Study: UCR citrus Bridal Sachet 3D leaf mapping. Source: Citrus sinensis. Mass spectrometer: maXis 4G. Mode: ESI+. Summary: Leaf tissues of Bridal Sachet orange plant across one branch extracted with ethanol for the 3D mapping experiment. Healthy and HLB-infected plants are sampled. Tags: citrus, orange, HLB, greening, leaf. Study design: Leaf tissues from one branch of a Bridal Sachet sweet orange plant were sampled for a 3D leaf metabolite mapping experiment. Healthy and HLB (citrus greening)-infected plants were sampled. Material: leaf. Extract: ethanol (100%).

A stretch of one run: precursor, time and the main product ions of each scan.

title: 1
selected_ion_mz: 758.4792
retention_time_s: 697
mz: [156.996,171.061,199.101,217.070,243.116,246.097,271.159,277.093,277.216,348.131,351.151,419.233,435.227,507.285,508.277,523.284,685.372,686.381,754.524,755.572,756.502,758.478]
abundance: [21,26,23,25,36,30,51,25,19,21,19,54,38,76,23,30,42,21,81,30,28,999]

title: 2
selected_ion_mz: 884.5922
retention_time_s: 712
mz: [87.037,89.055,119.044,121.062,133.082,171.055,175.111,177.088,177.110,193.103,209.107,233.193,265.164,277.214,581.357,625.413,713.448,713.531,776.638,803.513,867.569,884.598]
abundance: [87,81,42,39,195,45,54,40,56,43,43,136,43,107,50,76,136,40,45,43,84,999]

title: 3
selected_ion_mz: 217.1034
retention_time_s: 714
mz: [90.977,117.955,153.936,158.960,173.996,196.122,202.102,217.101]
abundance: [87,76,99,91,87,106,114,999]

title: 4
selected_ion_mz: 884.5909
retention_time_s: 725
mz: [87.039,89.056,119.090,121.065,133.101,165.090,177.104,221.135,233.189,271.156,277.210,278.225,279.161,713.451,714.448,752.356,757.456,758.485,801.489,867.569,882.633,884.595]
abundance: [166,421,109,109,129,146,116,95,560,112,340,92,116,391,262,92,116,150,153,197,109,999]

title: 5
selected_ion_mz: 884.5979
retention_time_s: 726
mz: [87.043,89.054,133.065,233.167,233.189,235.200,236.143,259.208,277.216,351.167,467.715,637.150,713.406,713.453,714.470,757.464,782.141,833.134,836.378,867.558,882.585,884.594]
abundance: [153,121,75,75,319,71,67,54,198,56,69,69,71,379,62,114,69,151,60,138,56,999]

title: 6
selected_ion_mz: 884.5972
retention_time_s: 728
mz: [87.040,89.056,98.097,105.064,133.084,147.077,149.091,159.096,161.099,166.104,185.078,233.187,257.142,277.222,303.237,567.302,713.453,714.454,759.450,801.526,867.561,884.591]
abundance: [99,191,60,56,123,101,113,70,56,87,79,193,56,240,60,62,300,224,58,56,103,999]

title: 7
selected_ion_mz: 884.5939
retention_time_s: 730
mz: [89.054,90.055,121.061,133.082,233.193,243.118,247.166,260.202,277.210,278.220,303.243,428.689,530.323,562.753,581.363,669.418,713.442,714.457,867.593,868.534,868.596,884.594]
abundance: [234,79,57,258,280,59,61,79,90,83,72,59,72,63,68,81,251,96,98,111,72,999]

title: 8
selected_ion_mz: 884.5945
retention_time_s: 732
mz: [89.055,147.078,165.090,175.106,191.104,213.109,233.190,234.195,234.218,235.138,242.860,259.115,277.211,303.235,463.261,519.264,655.344,713.440,714.451,867.591,868.582,884.594]
abundance: [262,42,64,49,57,47,112,44,42,55,62,44,98,42,64,49,51,275,78,72,51,999]

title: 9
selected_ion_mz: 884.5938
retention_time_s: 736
mz: [89.057,121.062,147.062,147.077,148.088,177.126,179.104,183.098,192.107,231.173,233.190,267.826,277.212,301.783,305.963,384.827,546.861,713.447,714.448,747.102,868.575,884.600]
abundance: [98,150,67,114,85,69,52,44,60,58,260,46,208,48,64,46,46,291,112,56,58,999]

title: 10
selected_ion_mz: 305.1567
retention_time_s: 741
mz: [90.974,113.059,200.865,229.914,303.140,305.159]
abundance: [96,96,96,52,180,999]

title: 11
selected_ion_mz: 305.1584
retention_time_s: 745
mz: [212.202,212.241,303.141,305.155]
abundance: [60,53,153,999]

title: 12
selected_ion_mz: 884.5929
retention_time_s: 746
mz: [89.056,119.048,122.032,133.084,159.113,165.087,177.116,199.102,222.144,233.186,277.223,304.248,611.322,713.432,713.446,714.430,714.463,715.466,757.466,838.304,844.549,884.604]
abundance: [122,91,75,278,57,57,61,61,63,190,207,59,107,132,158,101,134,63,120,89,57,999]
